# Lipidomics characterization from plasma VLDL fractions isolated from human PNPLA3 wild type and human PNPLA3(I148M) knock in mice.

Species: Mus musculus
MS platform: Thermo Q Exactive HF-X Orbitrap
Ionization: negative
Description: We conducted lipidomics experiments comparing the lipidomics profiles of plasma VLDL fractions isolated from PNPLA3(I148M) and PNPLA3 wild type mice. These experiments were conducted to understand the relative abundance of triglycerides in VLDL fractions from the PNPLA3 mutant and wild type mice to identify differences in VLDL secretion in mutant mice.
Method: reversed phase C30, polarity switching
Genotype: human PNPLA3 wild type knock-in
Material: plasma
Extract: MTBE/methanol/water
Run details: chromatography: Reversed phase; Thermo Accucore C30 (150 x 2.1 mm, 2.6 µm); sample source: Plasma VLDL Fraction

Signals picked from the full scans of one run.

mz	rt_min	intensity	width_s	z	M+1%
372.1272	16.85	8.1e4	27	-	-
393.9433	16.85	5.8e4	10	-	-
793.6296	16.85	5.6e4	11	-	-
353.9549	16.88	9.2e4	12	-	-
230.0414	16.88	8.0e4	91	-	-
500.9066	16.88	7.9e4	19	-	-
590.8978	16.89	8.4e4	12	-	-
1029.8737	16.89	6.0e4	9	-	-
471.9432	16.89	5.4e4	7	-	-
457.1669	16.91	8.2e4	5	-	-
245.9890	16.92	6.6e4	8	-	-
552.9427	16.92	6.5e4	44	-	-
414.1248	16.94	1.0e5	34	-	-
315.0819	16.94	7.0e4	11	-	-
743.5953	16.94	6.8e4	6	-	-
583.5299	16.94	6.7e4	5	-	-
550.9449	16.95	8.1e4	11	-	-
253.0893	16.95	7.7e4	9	-	-
273.1204	16.95	6.7e4	8	-	-
339.2008	16.95	5.8e4	5	-	-
357.1159	16.97	1.0e5	6	-	-
413.0905	16.97	7.3e4	53	-	-
262.9896	16.98	9.2e4	11	-	-
484.9549	17.00	9.8e4	53	-	-
278.1110	17.00	8.9e4	36	-	-
399.9600	17.00	7.6e4	31	-	-
468.4510	17.01	8.7e4	28	-	-
357.1529	17.01	7.2e4	21	-	-
224.9885	17.03	1.5e5	62	-	-
840.9457	17.04	9.1e4	8	-	-
455.1517	17.04	8.7e4	47	-	-
306.9195	17.04	7.9e4	13	-	-
624.8598	17.04	6.8e4	7	-	-
317.9656	17.05	8.2e4	9	-	-
208.0725	17.05	8.1e4	32	-	-
235.9192	17.05	7.9e4	15	-	-
583.5303	17.05	6.7e4	4	-	-
285.9092	17.07	9.8e4	25	-	-
249.9639	17.08	2.0e5	38	-	-
656.8226	17.08	1.3e5	44	-	-
693.6526	17.08	1.3e5	7	-	-
247.7947	17.08	8.1e4	23	-	-
703.5922	17.08	7.7e4	7	-	-
690.9553	17.08	6.5e4	15	-	-
582.9088	17.10	8.5e4	29	-	-
362.9415	17.10	8.4e4	42	-	-
467.9486	17.10	7.3e4	23	-	-
472.9360	17.10	7.3e4	18	-	-
528.4702	17.10	6.2e4	8	-	-
358.8990	17.11	9.3e4	5	-	-
762.6028	17.11	8.7e4	33	-	-
582.8824	17.11	6.5e4	7	-	-
640.8103	17.11	6.2e4	8	-	-
798.6074	17.13	1.4e5	18	-	-
538.9265	17.13	1.1e5	93	-	-
325.1845	17.13	9.7e4	41	-	-
339.9046	17.13	7.2e4	19	-	-
610.8429	17.13	7.0e4	7	-	-
250.1602	17.14	9.1e4	33	-	-
602.8538	17.14	5.6e4	11	-	-
758.9430	17.14	5.3e4	6	-	-
317.0968	17.16	1.0e5	81	-	-
313.0465	17.16	6.8e4	9	-	-
230.0978	17.16	5.3e4	16	-	-
273.1205	17.17	7.4e4	6	-	-
658.8194	17.17	7.4e4	26	-	-
208.0494	17.17	5.9e4	18	-	-
264.9343	17.19	8.4e4	6	-	-
358.0867	17.19	7.7e4	9	-	-
616.8697	17.20	6.8e4	18	-	-
512.4775	17.20	6.3e4	29	-	-
731.6213	17.22	1.0e5	37	-	-
238.0078	17.23	1.0e5	64	-	-
831.6611	17.23	9.5e4	8	-	-
397.3686	17.23	8.1e4	6	-	-
294.1794	17.23	7.1e4	12	-	-
551.5414	17.23	5.9e4	7	-	-
362.8759	17.24	1.6e5	17	-	-
390.8709	17.24	1.4e5	11	-	-
225.8970	17.24	1.2e5	13	-	-
260.9161	17.24	8.9e4	18	-	-
528.4705	17.24	8.1e4	9	-	-
719.5873	17.24	7.1e4	9	-	-
227.0282	17.26	7.8e4	32	-	-
231.0486	17.26	6.1e4	18	-	-
209.1544	17.26	5.0e4	7	-	-
610.8420	17.27	8.9e4	6	-	-
772.9592	17.27	6.5e4	14	-	-
241.0945	17.27	5.6e4	10	-	-
248.7293	17.29	1.6e5	4	-	-
482.9576	17.29	9.7e4	38	-	-
300.0816	17.29	9.6e4	6	-	-
315.0820	17.29	8.0e4	19	-	-
414.1247	17.29	7.8e4	14	-	-
550.9450	17.29	7.6e4	11	-	-
249.2141	17.30	1.1e5	37	-	-
701.5850	17.30	1.1e5	56	-	-
350.8678	17.30	5.8e4	5	-	-
624.8598	17.32	8.1e4	25	-	-
239.9028	17.32	7.1e4	18	-	-
203.0601	17.32	6.3e4	7	-	-
355.0872	17.33	1.0e5	69	-	-
466.9451	17.33	5.6e4	11	-	-
216.1178	17.35	1.0e5	52	-	-
540.8578	17.35	9.8e4	37	-	-
560.8762	17.35	8.8e4	11	-	-
249.9638	17.36	1.7e5	9	-	-
536.8640	17.36	9.2e4	33	-	-
455.4110	17.36	7.9e4	9	-	-
301.5245	17.36	6.4e4	7	-	-
259.9360	17.38	8.7e4	9	-	-
758.9434	17.39	7.1e4	10	-	-
268.9074	17.39	5.8e4	6	-	-
228.9053	17.39	5.6e4	18	-	-
273.1205	17.41	8.3e4	17	-	-
425.4004	17.41	7.5e4	17	-	-
770.9612	17.44	1.0e5	40	-	-
235.9193	17.44	9.1e4	20	-	-
439.8890	17.44	7.4e4	5	-	-
840.9457	17.45	9.8e4	31	-	-
528.4698	17.45	7.9e4	10	-	-
386.1301	17.45	7.3e4	18	-	-
458.8946	17.45	6.3e4	12	-	-
637.5898	17.47	1.1e5	5	-	-
492.8562	17.47	6.4e4	12	-	-
427.9713	17.49	6.8e4	20	-	-
245.9890	17.51	1.1e5	30	-	-
372.1273	17.51	9.1e4	20	-	-
331.1128	17.51	8.5e4	9	-	-
202.9179	17.52	1.1e5	69	-	-
500.9068	17.52	8.0e4	37	-	-
582.9089	17.52	6.8e4	15	-	-
551.5416	17.52	6.8e4	6	-	-
311.0477	17.52	6.5e4	6	-	-
339.9046	17.52	6.3e4	8	-	-
342.0532	17.52	6.1e4	11	-	-
467.4476	17.54	2.1e5	123	-	-
287.0695	17.54	1.0e5	80	-	-
568.8928	17.54	9.6e4	62	-	-
455.1516	17.54	9.6e4	23	-	-
248.8269	17.54	8.3e4	15	-	-
413.0905	17.54	6.7e4	11	-	-
656.8230	17.55	1.1e5	105	-	-
329.1585	17.55	8.3e4	28	-	-
385.9391	17.55	6.6e4	10	-	-
301.5268	17.55	6.0e4	6	-	-
313.0467	17.55	5.8e4	8	-	-
292.0901	17.57	9.2e4	18	-	-
278.1111	17.57	8.1e4	15	-	-
285.9092	17.58	8.7e4	46	-	-
758.9425	17.58	7.0e4	8	-	-
484.9553	17.58	6.7e4	5	-	-
719.5875	17.58	6.2e4	5	-	-
264.9343	17.60	9.9e4	19	-	-
301.1154	17.61	1.0e5	37	-	-
482.9576	17.63	9.2e4	12	-	-
259.9360	17.63	8.5e4	11	-	-
208.0726	17.63	8.3e4	24	-	-
229.1077	17.63	6.5e4	7	-	-
983.8410	17.64	1.1e5	10	1	85
414.1246	17.64	9.5e4	11	-	-
690.9551	17.64	8.2e4	21	-	-
611.5612	17.64	6.3e4	11	-	-
457.1670	17.64	5.8e4	8	-	-
537.5261	17.66	1.0e5	30	-	-
372.1274	17.67	8.5e4	8	-	-
554.8739	17.67	8.2e4	20	-	-
313.0468	17.67	7.7e4	21	-	-
468.4511	17.67	7.6e4	27	-	-
231.0484	17.67	7.1e4	13	-	-
225.8970	17.68	9.0e4	30	-	-
266.9105	17.68	7.3e4	10	-	-
772.9588	17.68	6.8e4	10	-	-
658.8204	17.68	5.8e4	8	-	-
212.9108	17.70	1.6e5	11	-	-
390.8708	17.70	1.0e5	9	-	-
300.0817	17.71	8.1e4	29	-	-
317.9657	17.71	7.8e4	7	-	-
288.9366	17.71	7.6e4	11	-	-
920.9525	17.71	6.8e4	13	-	-
244.1066	17.71	6.6e4	11	-	-
224.9905	17.73	1.3e5	6	-	-
247.7946	17.73	8.5e4	25	-	-
292.0900	17.73	8.0e4	22	-	-
306.9195	17.74	9.8e4	20	-	-
278.1110	17.74	9.5e4	7	-	-
396.8915	17.74	8.0e4	28	-	-
375.1641	17.74	6.5e4	14	-	-
342.0534	17.74	6.3e4	6	-	-
248.8282	17.76	1.0e5	62	-	-
245.9890	17.76	7.6e4	5	-	-
385.1346	17.76	6.4e4	11	-	-
276.1037	17.76	6.3e4	10	-	-
346.9973	17.76	6.1e4	9	-	-
500.9067	17.76	5.3e4	6	-	-
840.9455	17.77	7.5e4	21	-	-
253.0892	17.77	6.8e4	10	-	-
611.5623	17.77	5.7e4	5	-	-
362.9416	17.80	1.1e5	90	-	-
260.9161	17.80	9.5e4	15	-	-
